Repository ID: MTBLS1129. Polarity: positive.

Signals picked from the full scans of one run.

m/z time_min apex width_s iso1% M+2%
369.206 2.36 2.4e3 3 - -
241.976 2.36 2.3e3 4 - -
574.482 2.36 2.2e3 2 - -
501.739 2.36 2.2e3 4 - -
236.073 2.37 5.3e3 2 - -
510.217 2.37 5.3e3 2 31 -
708.358 2.37 4.1e3 2 49 -
548.167 2.37 3.1e3 2 32 -
567.091 2.37 2.8e3 2 - -
532.199 2.37 2.6e3 2 31 -
566.687 2.37 2.6e3 3 - -
487.773 2.37 2.2e3 2 - -
567.289 2.37 2.2e3 2 - -
543.258 2.37 7.9e3 2 59 -
441.331 2.38 5.1e3 2 - -
430.241 2.38 5.1e3 2 69 -
375.158 2.38 3.2e3 2 51 -
274.965 2.38 2.8e3 4 - -
282.907 2.38 2.3e3 15 - -
385.180 2.38 2.2e3 2 - -
169.976 2.38 2.1e3 24 - -
114.091 2.38 3.6e3 3 - -
507.743 2.38 2.1e3 2 52 -
473.251 2.38 2.0e3 3 - -
176.554 2.39 4.4e3 342 - -
129.979 2.39 3.5e3 259 - -
472.908 2.39 2.3e3 2 44 -
126.989 2.39 4.4e3 111 - -
446.210 2.39 3.9e3 2 51 -
371.627 2.39 2.7e3 2 - -
704.297 2.39 2.3e3 2 - -
438.255 2.39 2.3e3 2 50 -
272.933 2.40 7.8e3 19 - -
548.962 2.40 2.6e3 2 - -
256.954 2.40 2.3e3 6 - -
298.044 2.40 4.4e3 2 - -
186.036 2.40 2.2e3 154 - -
340.685 2.41 4.6e3 3 - -
505.235 2.41 2.5e3 3 - -
488.727 2.41 4.7e3 2 46 -
567.035 2.41 2.9e3 3 - -
346.220 2.41 2.6e3 2 - -
204.124 2.41 2.3e3 2 - -
453.726 2.42 9.8e3 2 44 -
513.257 2.42 4.9e3 2 44 -
361.451 2.42 2.7e3 2 - -
361.197 2.42 2.6e3 2 35 -
437.567 2.42 2.3e3 2 77 -
567.290 2.42 2.1e3 2 - -
236.073 2.42 4.6e3 3 - -
315.469 2.42 3.1e3 2 41 -
442.562 2.42 2.5e3 2 77 -
619.305 2.42 2.5e3 2 - -
278.027 2.42 2.4e3 39 - -
329.130 2.42 2.4e3 2 29 -
423.745 2.43 1.1e4 2 51 -
236.999 2.43 3.7e3 14 - -
283.499 2.43 3.0e3 2 - -
472.238 2.43 2.6e3 3 - -
285.687 2.43 4.0e3 2 - -
477.217 2.43 3.0e3 3 76 -
154.004 2.43 2.6e3 52 - -
696.347 2.43 2.6e3 2 88 -
295.482 2.43 2.5e3 2 47 -
475.916 2.44 8.0e3 2 83 -
562.760 2.44 3.8e3 2 51 -
511.254 2.44 3.2e3 2 86 -
321.129 2.44 3.1e3 2 - -
173.929 2.44 2.8e3 96 - -
300.202 2.44 2.5e3 2 - -
388.156 2.44 2.2e3 2 - -
339.201 2.44 7.0e3 3 60 -
388.553 2.44 5.4e3 2 84 -
508.300 2.44 2.8e3 2 - -
155.154 2.45 7.2e3 2 12 -
466.272 2.45 3.9e3 2 79 -
403.886 2.45 6.4e3 3 59 -
626.790 2.46 1.0e4 2 62 -
480.277 2.46 8.1e3 2 78 -
430.845 2.46 5.7e3 2 71 -
648.770 2.46 4.7e3 2 71 -
471.198 2.46 4.5e3 1 - -
659.760 2.46 3.1e3 2 67 -
605.325 2.46 2.9e3 2 80 -
301.119 2.46 6.1e3 4 - -
536.236 2.46 3.9e3 2 - -
201.110 2.46 2.6e3 2 - -
554.550 2.46 2.3e3 2 71 -
416.567 2.47 1.1e4 2 66 -
624.343 2.47 3.4e3 3 62 -
659.766 2.47 2.6e3 3 78 -
429.216 2.47 2.5e3 2 - -
588.779 2.47 2.4e3 2 69 -
474.233 2.48 2.8e3 3 53 -
355.929 2.48 2.2e3 3 37 -
687.372 2.48 1.1e4 2 73 -
471.233 2.48 9.7e3 2 66 -
353.677 2.48 7.0e3 2 - -
298.040 2.48 4.7e3 13 - -
353.928 2.48 4.6e3 2 - -
637.835 2.48 3.5e3 1 99 -
483.882 2.48 3.1e3 2 69 -
706.346 2.48 3.1e3 2 57 -
461.246 2.48 2.5e3 2 50 -
364.209 2.48 2.0e3 3 - -
382.858 2.49 7.6e3 2 66 -
354.701 2.49 2.4e3 2 43 -
377.525 2.49 2.0e3 2 64 -
384.771 2.49 7.6e3 2 47 -
573.780 2.49 4.1e3 2 - -
481.774 2.49 3.5e3 2 - -
364.537 2.49 3.1e3 2 49 -
255.010 2.49 2.5e3 23 - -
333.877 2.49 2.4e3 2 - -
395.504 2.49 2.3e3 2 - -
411.229 2.49 2.2e3 2 84 -
327.522 2.50 1.1e4 3 47 -
522.288 2.50 4.7e3 2 61 -
509.751 2.50 4.1e3 3 50 -
174.021 2.50 3.8e3 2 - -
574.289 2.50 2.6e3 2 - -
271.913 2.50 2.3e3 3 - -
460.272 2.50 2.3e3 2 - -
456.913 2.50 2.2e3 2 51 -
379.711 2.50 1.1e4 2 14 -
335.205 2.50 4.6e3 2 - -
417.744 2.50 4.1e3 2 47 -
520.239 2.50 3.6e3 3 84 -
499.300 2.50 3.6e3 2 - -
340.506 2.50 2.2e3 3 - -
761.383 2.50 2.1e3 3 53 -
501.771 2.51 1.2e4 2 51 -
391.552 2.51 1.2e4 2 58 -
445.242 2.51 9.1e3 2 65 -
469.007 2.51 7.2e3 2 - -
468.756 2.51 7.2e3 2 54 -
586.823 2.51 6.8e3 2 54 -
375.206 2.51 5.6e3 2 - -
375.403 2.51 5.3e3 2 - -
404.205 2.51 4.4e3 3 - -
375.610 2.51 3.3e3 3 - -
423.733 2.51 3.3e3 4 - -
423.483 2.51 2.8e3 2 54 -
404.534 2.51 2.7e3 3 - -
303.405 2.51 2.1e3 2 - -
280.099 2.52 8.0e3 2 - -
88.022 2.52 7.1e3 1 - -
120.082 2.52 7.0e3 3 - -
605.803 2.52 6.2e3 2 - -
259.992 2.52 6.2e3 1 - -
100.112 2.52 5.4e3 2 - -
275.983 2.52 2.7e3 4 - -
317.058 2.52 2.1e3 3 - -
585.374 2.52 1.1e4 2 30 -
448.853 2.52 4.9e3 2 45 -
293.190 2.52 4.1e3 2 - -
672.275 2.52 2.5e3 2 - -
675.281 2.52 2.3e3 2 79 -
429.206 2.53 3.1e3 3 - -
147.035 2.53 3.1e3 12 - -
551.953 2.53 2.6e3 2 107 -
470.715 2.53 2.3e3 3 - -
229.142 2.53 2.2e3 4 - -
523.232 2.53 5.4e3 2 80 -
257.975 2.53 5.0e3 2 25 -
392.678 2.53 4.5e3 2 44 -
765.368 2.53 3.9e3 2 91 -
392.929 2.53 3.6e3 2 - -
783.368 2.53 2.6e3 2 73 -
489.688 2.53 2.6e3 2 - -
426.646 2.53 2.4e3 3 40 -
361.200 2.54 5.6e3 3 - -
420.921 2.54 2.4e3 2 81 -
535.235 2.54 2.2e3 2 85 -
361.697 2.54 2.2e3 2 - -
413.232 2.54 5.7e3 2 67 -
462.163 2.54 4.4e3 3 50 -
504.674 2.54 4.0e3 2 - -
327.456 2.54 2.8e3 2 55 -
435.191 2.54 2.7e3 3 53 -
497.682 2.54 2.6e3 2 49 -
241.976 2.54 2.6e3 4 - -
130.158 2.55 1.1e4 2 - -
490.677 2.55 4.7e3 2 53 -
619.342 2.55 3.9e3 3 71 -
415.703 2.55 3.9e3 2 - -
588.776 2.55 3.3e3 2 53 -
588.523 2.55 2.7e3 2 95 -
471.708 2.55 2.6e3 2 - -
425.880 2.55 2.3e3 2 96 -
255.013 2.55 2.3e3 3 - -
689.342 2.55 2.3e3 3 - -
428.871 2.55 2.2e3 2 - -
416.218 2.56 7.3e3 3 69 -
482.251 2.56 5.8e3 2 51 -
365.155 2.56 3.8e3 2 - -
447.220 2.56 3.2e3 3 - -
623.820 2.56 3.0e3 3 81 -
364.150 2.56 2.3e3 2 - -
301.699 2.56 2.2e3 2 - -
